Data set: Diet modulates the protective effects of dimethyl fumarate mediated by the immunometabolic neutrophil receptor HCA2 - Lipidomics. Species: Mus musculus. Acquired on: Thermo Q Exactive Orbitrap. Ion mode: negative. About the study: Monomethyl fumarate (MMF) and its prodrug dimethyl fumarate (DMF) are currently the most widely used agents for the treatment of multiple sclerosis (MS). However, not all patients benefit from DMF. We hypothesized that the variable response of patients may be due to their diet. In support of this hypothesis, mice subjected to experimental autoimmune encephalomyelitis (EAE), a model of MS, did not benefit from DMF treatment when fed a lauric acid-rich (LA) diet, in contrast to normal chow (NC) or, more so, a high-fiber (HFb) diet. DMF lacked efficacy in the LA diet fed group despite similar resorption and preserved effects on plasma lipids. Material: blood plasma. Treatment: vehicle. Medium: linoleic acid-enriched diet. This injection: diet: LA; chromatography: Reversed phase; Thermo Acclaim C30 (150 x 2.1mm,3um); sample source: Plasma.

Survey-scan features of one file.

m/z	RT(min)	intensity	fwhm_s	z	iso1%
800.610	13.68	1.5e5	16	-	-
805.647	13.68	1.1e5	19	-	-
1470.515	13.68	1.1e5	20	1	60
1079.578	13.68	9.2e4	39	-	-
626.551	13.68	8.8e4	13	-	-
599.531	13.68	8.8e4	13	-	-
1147.565	13.68	7.0e4	36	1	78
1009.620	13.68	6.6e4	36	-	-
1190.536	13.68	6.6e4	23	-	-
1538.502	13.68	6.5e4	20	-	-
1215.553	13.68	6.4e4	23	-	-
653.586	13.68	6.0e4	10	-	-
1325.510	13.68	5.5e4	20	1	80
870.626	13.70	8.1e5	19	1	53
794.575	13.70	3.4e5	16	1	51
938.614	13.70	1.4e5	19	1	52
1011.665	13.70	1.1e5	16	-	-
1006.603	13.70	8.7e4	10	-	-
1280.567	13.70	7.8e4	39	1	66
810.605	13.70	7.1e4	14	-	-
1074.592	13.70	6.6e4	14	-	-
930.589	13.70	6.1e4	10	-	-
1192.545	13.70	5.8e4	23	-	-
858.739	13.70	4.5e4	13	-	-
875.689	13.76	9.2e5	16	1	53
890.632	13.76	2.3e5	16	1	48
943.676	13.76	1.8e5	16	1	58
1355.845	13.76	1.1e5	14	-	-
904.573	13.76	9.6e4	12	-	-
1725.270	13.76	8.8e4	11	-	-
815.666	13.76	8.5e4	14	-	-
1387.565	13.76	6.1e4	20	-	-
780.639	13.81	8.9e5	12	1	49
783.642	13.81	8.8e5	17	1	54
979.639	13.81	6.5e5	17	1	56
836.585	13.81	5.1e5	17	1	50
1047.627	13.81	4.4e5	17	1	52
754.577	13.81	4.1e5	29	1	49
636.596	13.81	3.3e5	16	1	45
1115.614	13.81	3.0e5	19	1	52
682.602	13.81	2.3e5	16	1	48
1646.977	13.81	2.2e5	16	1	101
816.616	13.81	1.9e5	16	-	-
688.591	13.81	1.8e5	14	-	-
1183.602	13.81	1.6e5	19	1	65
2282.513	13.81	1.4e5	12	1	134
1510.901	13.81	1.2e5	12	1	98
1251.589	13.81	1.2e5	22	1	62
642.586	13.81	1.1e5	12	-	-
1657.287	13.81	8.1e4	14	1	103
822.566	13.81	7.8e4	22	-	-
1319.577	13.81	7.4e4	20	-	-
2257.500	13.81	6.8e4	14	-	-
2350.502	13.81	6.3e4	12	1	201
1793.264	13.81	5.5e4	11	1	141
1604.868	13.86	9.5e5	14	1	95
956.670	13.86	8.8e5	14	1	53
656.587	13.86	7.0e5	14	1	40
932.709	13.86	4.6e5	9	1	54
905.673	13.86	4.5e5	11	1	53
1469.395	13.86	3.8e5	12	1	43
1008.722	13.86	3.8e5	17	1	64
1672.858	13.86	3.5e5	17	1	108
1503.389	13.86	2.7e5	9	2	95
1136.861	13.86	2.5e5	9	1	72
1537.382	13.86	2.3e5	9	-	-
962.719	13.86	2.1e5	11	1	56
1571.374	13.86	1.9e5	9	-	-
1387.872	13.86	1.8e5	12	1	105
1740.849	13.86	1.6e5	17	1	86
1550.896	13.86	1.3e5	14	1	83
902.695	13.86	1.2e5	9	-	-
926.918	13.86	1.1e5	14	2	92
972.617	13.86	1.1e5	14	-	-
1076.709	13.86	1.1e5	14	-	-
960.913	13.86	8.8e4	11	2	70
1618.885	13.86	6.9e4	14	-	-
1808.837	13.86	5.9e4	14	1	146
994.906	13.86	5.8e4	11	2	81
665.506	13.86	4.7e4	74	-	-
1470.707	13.86	4.7e4	11	-	-
610.581	13.91	1.0e6	11	1	38
878.653	13.91	7.5e5	14	1	50
1024.659	13.91	1.9e5	14	1	48
673.576	13.91	1.4e5	11	-	-
646.558	13.91	1.4e5	11	-	-
762.569	13.91	5.9e4	32	-	-
740.527	13.91	5.6e4	14	-	-
814.599	13.91	5.4e4	28	-	-
716.563	13.91	5.3e4	14	-	-
1452.900	13.96	1.8e5	13	1	76
1219.810	13.96	1.2e5	13	1	76
624.560	13.96	5.9e4	10	-	-
788.585	14.00	6.8e5	16	1	46
828.598	14.00	3.4e5	10	1	56
846.568	14.00	2.6e5	13	1	50
849.675	14.00	2.0e5	16	1	56
820.612	14.00	1.7e5	19	1	45
856.573	14.00	1.1e5	16	1	51
790.543	14.00	9.6e4	13	1	45
828.661	14.00	9.3e4	10	-	-
896.586	14.00	7.8e4	13	1	56
924.560	14.00	5.4e4	10	-	-
1500.920	14.04	5.5e5	16	1	81
873.678	14.04	2.4e5	16	1	56
918.664	14.04	1.5e5	20	1	63
914.556	14.04	1.4e5	27	1	55
982.544	14.04	1.0e5	13	1	59
1050.532	14.04	7.6e4	13	1	75
1568.910	14.04	6.8e4	10	1	71
838.562	14.04	5.7e4	19	-	-
964.572	14.04	5.4e4	10	-	-
766.543	14.04	4.5e4	25	-	-
992.543	14.04	4.2e4	10	-	-
868.648	14.08	4.4e5	22	-	-
930.655	14.08	3.9e5	14	1	53
852.634	14.08	3.0e5	14	1	57
820.552	14.08	2.9e5	14	1	47
1265.814	14.08	2.8e5	14	1	88
888.539	14.08	1.3e5	14	1	54
998.642	14.08	1.3e5	12	1	47
956.527	14.08	1.2e5	14	-	-
766.579	14.08	9.8e4	14	-	-
1024.515	14.08	9.1e4	17	-	-
936.635	14.08	7.8e4	17	-	-
1004.624	14.08	5.1e4	17	-	-
970.594	14.08	4.4e4	39	-	-
842.632	14.12	5.0e5	19	-	-
757.625	14.12	1.9e5	23	1	57
662.612	14.12	1.1e5	12	1	43
864.616	14.12	9.1e4	19	1	44
802.644	14.12	8.2e4	12	-	-
708.618	14.12	7.4e4	12	-	-
1066.627	14.12	5.0e4	14	-	-
910.619	14.12	4.8e4	16	-	-
914.615	14.18	1.1e6	21	1	50
982.602	14.18	7.2e5	18	1	55
952.631	14.18	6.0e5	21	1	72
786.605	14.18	6.0e5	18	1	44
1050.590	14.18	5.6e5	18	1	54
1118.577	14.18	4.0e5	21	1	55
1020.618	14.18	4.0e5	16	1	72
812.585	14.18	3.0e5	14	1	41
1088.606	14.18	2.6e5	19	1	83
824.621	14.18	2.1e5	19	1	63
1156.593	14.18	2.0e5	19	1	81
1224.581	14.18	1.3e5	21	1	94
1390.527	14.18	1.1e5	27	1	58
1178.782	14.18	9.7e4	12	-	-
1040.560	14.18	7.5e4	21	-	-
972.573	14.18	6.4e4	18	-	-
904.585	14.18	6.3e4	18	1	51
880.573	14.18	4.6e4	11	-	-
1336.553	14.18	4.6e4	23	1	64
1146.564	14.18	4.3e4	11	-	-
1244.520	14.18	4.2e4	19	-	-
1472.530	14.18	4.2e4	24	-	-
870.567	14.24	3.9e5	16	1	57
1186.565	14.24	2.9e5	21	1	57
938.555	14.24	2.3e5	13	1	56
1254.552	14.24	2.1e5	21	1	56
1006.542	14.24	1.8e5	11	1	53
1322.540	14.24	1.5e5	24	1	69
906.587	14.24	1.5e5	16	1	45
1074.529	14.24	1.4e5	13	1	53
869.682	14.24	1.3e5	19	1	61
960.636	14.24	1.2e5	19	1	59
1193.793	14.24	1.2e5	13	-	-
1292.570	14.24	9.5e4	21	1	89
1142.516	14.24	8.4e4	13	-	-
1042.564	14.24	8.3e4	16	-	-
1210.503	14.24	6.5e4	13	-	-
1360.557	14.24	6.4e4	22	1	99
1458.516	14.24	6.3e4	27	1	78
1526.503	14.24	6.1e4	22	1	77
1108.546	14.24	6.0e4	21	1	77
1096.613	14.24	5.9e4	16	-	-
1176.534	14.24	5.5e4	16	-	-
874.613	14.24	5.0e4	19	-	-
1278.487	14.24	4.7e4	13	-	-
1147.787	14.24	4.7e4	13	-	-
1135.563	14.24	4.6e4	14	-	-
1046.640	14.24	4.1e4	13	-	-
794.655	14.28	8.4e5	16	1	50
892.648	14.28	7.4e5	22	1	55
838.600	14.28	6.3e5	16	1	51
666.512	14.28	5.7e5	161	1	47
910.658	14.28	4.3e5	22	-	-
908.645	14.28	3.9e5	22	1	54
830.633	14.28	2.3e5	16	1	51
734.501	14.28	1.4e5	87	-	-
974.575	14.28	8.8e4	16	1	44
1028.625	14.28	8.3e4	19	1	58
978.649	14.28	7.6e4	22	-	-
976.637	14.28	7.4e4	24	1	77
922.660	14.28	5.4e4	15	-	-
1164.602	14.28	5.2e4	13	-	-
940.675	14.31	8.4e5	12	1	53
1008.663	14.31	2.6e5	12	1	54
916.713	14.31	1.3e5	15	1	64
1076.652	14.31	9.1e4	9	-	-
986.664	14.31	7.6e4	16	-	-
854.676	14.31	7.2e4	25	-	-
886.701	14.31	7.0e4	10	-	-
1002.683	14.31	4.8e4	10	-	-
889.677	14.35	3.4e5	12	-	-
864.659	14.35	3.2e5	17	1	52
1225.820	14.35	3.1e5	15	1	74
716.527	14.35	2.2e5	15	1	40
1179.815	14.35	1.8e5	13	1	74
934.695	14.35	1.2e5	15	1	54
1120.866	14.35	8.1e4	13	-	-
1293.806	14.35	7.9e4	10	1	83
876.630	14.35	5.6e4	10	-	-
891.688	14.35	4.8e4	10	-	-
866.631	14.39	2.8e5	19	1	66
810.650	14.39	5.6e4	10	-	-
934.620	14.39	5.0e4	13	-	-
1376.509	14.39	4.4e4	42	1	70
792.616	14.44	4.9e5	26	1	54
588.900	14.44	3.8e5	23	1	11
680.623	14.44	3.3e5	15	1	41
848.583	14.44	2.5e5	15	1	52
656.888	14.44	2.2e5	25	-	-
724.876	14.44	1.9e5	23	-	-
726.629	14.44	1.8e5	15	-	-
602.916	14.44	1.7e5	23	-	-
702.548	14.44	1.6e5	15	1	51
916.571	14.44	1.3e5	15	-	-
984.559	14.44	1.3e5	15	-	-
325.185	14.44	1.2e5	57	1	22
452.924	14.44	1.2e5	23	-	-
534.928	14.44	1.1e5	25	-	-
792.864	14.44	1.1e5	23	-	-
738.892	14.44	1.0e5	20	-	-
670.904	14.44	9.8e4	25	-	-
1052.547	14.44	9.4e4	15	1	58
311.203	14.44	9.2e4	17	-	-
311.170	14.44	8.9e4	59	-	-
316.948	14.44	8.8e4	38	-	-
960.709	14.44	8.4e4	12	1	61
339.201	14.44	7.9e4	77	-	-
807.619	14.44	5.9e4	22	-	-
874.653	14.44	5.7e4	18	-	-
746.591	14.44	5.7e4	19	-	-
459.328	14.44	5.6e4	68	-	-
294.180	14.44	5.3e4	18	-	-
466.940	14.44	4.6e4	37	-	-
632.927	14.44	4.5e4	20	-	-
814.645	14.49	1.1e6	16	1	52
768.639	14.49	6.8e5	16	1	49
836.642	14.49	5.2e5	16	1	49
783.641	14.49	3.7e5	19	1	55
822.566	14.49	3.5e5	16	1	46
1115.614	14.49	2.5e5	19	1	49
890.555	14.49	1.8e5	16	1	47
882.631	14.49	1.6e5	18	1	65
1183.602	14.49	1.5e5	16	1	61
958.542	14.49	1.2e5	16	1	57
1251.589	14.49	1.1e5	18	1	68
1026.531	14.49	9.0e4	16	-	-
1094.519	14.49	8.3e4	16	-	-
896.640	14.49	7.8e4	15	-	-
315.042	14.49	7.7e4	90	-	-
732.595	14.49	7.1e4	20	1	51
1387.565	14.49	6.7e4	16	-	-
1162.510	14.49	6.2e4	25	-	-
860.602	14.49	4.7e4	16	-	-
984.711	14.56	1.0e6	13	1	67
796.552	14.56	8.1e5	16	1	46
911.653	14.56	6.8e5	19	1	52
914.659	14.56	4.8e5	13	1	48
864.539	14.56	4.2e5	16	1	44
979.640	14.56	3.8e5	19	1	52
932.526	14.56	3.6e5	16	1	47
1052.699	14.56	3.2e5	13	1	67
1047.628	14.56	2.6e5	19	1	60
1470.908	14.56	2.5e5	16	1	86
1000.514	14.56	2.3e5	13	-	-
1068.500	14.56	1.7e5	13	-	-
796.589	14.56	1.7e5	25	-	-
1508.925	14.56	1.5e5	13	1	98
1188.674	14.56	1.5e5	13	1	68
1120.685	14.56	1.3e5	13	1	74
982.648	14.56	1.3e5	13	-	-
1136.488	14.56	1.2e5	13	-	-
1256.660	14.56	1.1e5	13	1	78
1006.694	14.56	1.1e5	13	-	-
862.601	14.56	9.3e4	13	-	-
639.523	14.56	9.3e4	13	-	-
1074.680	14.56	9.0e4	13	-	-
629.495	14.56	9.0e4	13	-	-
1319.576	14.56	7.4e4	16	1	108
1686.872	14.56	7.3e4	13	1	99
1324.645	14.56	7.0e4	13	1	100
758.574	14.56	5.6e4	15	-	-
899.585	14.56	4.9e4	77	-	-
872.581	14.60	4.7e5	16	1	58
1016.730	14.60	3.9e5	12	-	-
940.570	14.60	3.0e5	13	1	48
814.600	14.60	2.6e5	16	1	49
1076.546	14.60	1.9e5	10	-	-
784.446	14.60	1.6e5	16	1	46
774.417	14.60	1.4e5	16	-	-
954.606	14.60	1.2e5	16	-	-
656.514	14.60	1.0e5	13	-	-
1022.593	14.60	9.2e4	13	-	-
894.662	14.66	5.5e5	25	1	56
886.615	14.66	1.5e5	13	1	50
962.650	14.66	9.7e4	13	-	-
1197.613	14.71	9.9e5	13	1	58
1265.600	14.71	6.0e5	30	1	55
1078.623	14.71	1.7e5	36	-	-
1119.595	14.71	1.7e5	27	-	-
758.609	14.71	1.3e5	25	1	51
824.664	14.75	7.4e5	13	1	38
1942.296	14.75	7.4e5	17	1	121
870.665	14.75	5.4e5	24	-	-
915.635	14.75	5.0e5	21	1	69
872.642	14.75	4.3e5	31	1	41
846.565	14.75	3.9e5	13	-	-
1007.664	14.75	3.7e5	21	1	70
1820.334	14.75	2.7e5	13	1	87
865.642	14.75	1.8e5	13	-	-
969.688	14.75	1.8e5	24	-	-
1055.622	14.75	1.6e5	21	-	-
1865.285	14.75	1.5e5	21	1	86
936.630	14.75	1.4e5	20	-	-
2618.987	14.81	9.2e5	13	1	191
901.703	14.81	7.9e5	17	1	60
874.666	14.81	7.1e5	21	1	60
2686.971	14.81	6.0e5	13	1	170
798.598	14.81	3.7e5	17	-	-
2754.952	14.81	3.3e5	13	1	151
987.634	14.81	3.2e5	17	1	69
1660.330	14.81	3.0e5	13	1	109
942.653	14.81	2.9e5	24	1	53
857.012	14.81	2.5e5	11	-	-
1796.298	14.81	2.4e5	21	1	95
1002.604	14.81	2.2e5	20	-	-
1105.856	14.81	1.9e5	33	-	-
1823.321	14.81	1.9e5	13	1	95
1156.669	14.81	1.6e5	17	-	-
920.675	14.81	1.6e5	17	-	-
788.618	14.81	1.4e5	21	-	-
909.645	14.81	1.2e5	13	-	-
826.563	14.81	1.1e5	137	-	-
840.659	14.86	1.1e6	15	1	51
742.540	14.86	1.0e6	15	1	53
960.705	14.86	6.5e5	15	1	54
794.651	14.86	5.9e5	11	-	-
650.610	14.86	5.4e5	11	-	-
2364.557	14.86	5.2e5	15	-	-
498.784	14.86	5.0e5	27	-	-
512.800	14.86	4.7e5	27	-	-
1238.275	14.86	4.3e5	15	2	82
1003.606	14.86	4.2e5	21	1	64
500.784	14.86	3.6e5	24	-	-
293.176	14.86	3.1e5	55	-	-
1075.656	14.86	3.1e5	21	-	-
1544.254	14.86	2.9e5	11	-	-
352.853	14.86	2.7e5	27	-	-
526.815	14.86	2.7e5	21	-	-
704.562	14.86	2.3e5	20	-	-
1728.315	14.86	2.2e5	17	1	147
483.797	14.86	2.2e5	24	-	-
808.621	14.86	1.9e5	24	-	-
469.781	14.86	1.7e5	30	-	-
366.869	14.86	1.7e5	24	-	-
798.567	14.93	5.5e5	11	1	50
1675.321	14.93	5.1e5	11	-	-
806.610	14.93	4.6e5	14	1	50
1022.737	14.93	3.9e5	11	-	-
1618.877	14.93	3.4e5	24	1	82
800.618	14.99	9.4e5	31	1	53
886.654	14.99	8.9e5	27	1	49
774.602	14.99	4.6e5	20	1	37
624.594	14.99	3.5e5	13	1	48
670.600	14.99	2.9e5	10	-	-
840.613	14.99	2.6e5	13	-	-
655.564	14.99	2.0e5	13	-	-
1811.295	14.99	1.7e5	14	-	-
592.568	15.05	8.7e5	13	1	46
1644.339	15.05	7.3e5	17	1	98
1279.826	15.05	6.5e5	10	1	78
1712.327	15.05	5.0e5	13	1	100
902.612	15.05	4.1e5	17	-	-
1780.311	15.05	3.3e5	13	1	115
1647.293	15.05	3.1e5	21	1	119
1848.298	15.05	2.9e5	16	1	101
1715.284	15.05	2.6e5	17	1	90
1783.269	15.05	2.0e5	17	1	113
1916.285	15.05	1.7e5	13	1	127
957.604	15.05	1.7e5	33	1	58
628.545	15.05	1.7e5	13	-	-
1851.258	15.05	1.5e5	16	1	96
864.613	15.05	1.5e5	13	-	-
1038.585	15.05	1.1e5	20	-	-
682.601	15.05	7.2e4	13	-	-
1103.610	15.10	7.9e5	16	1	57
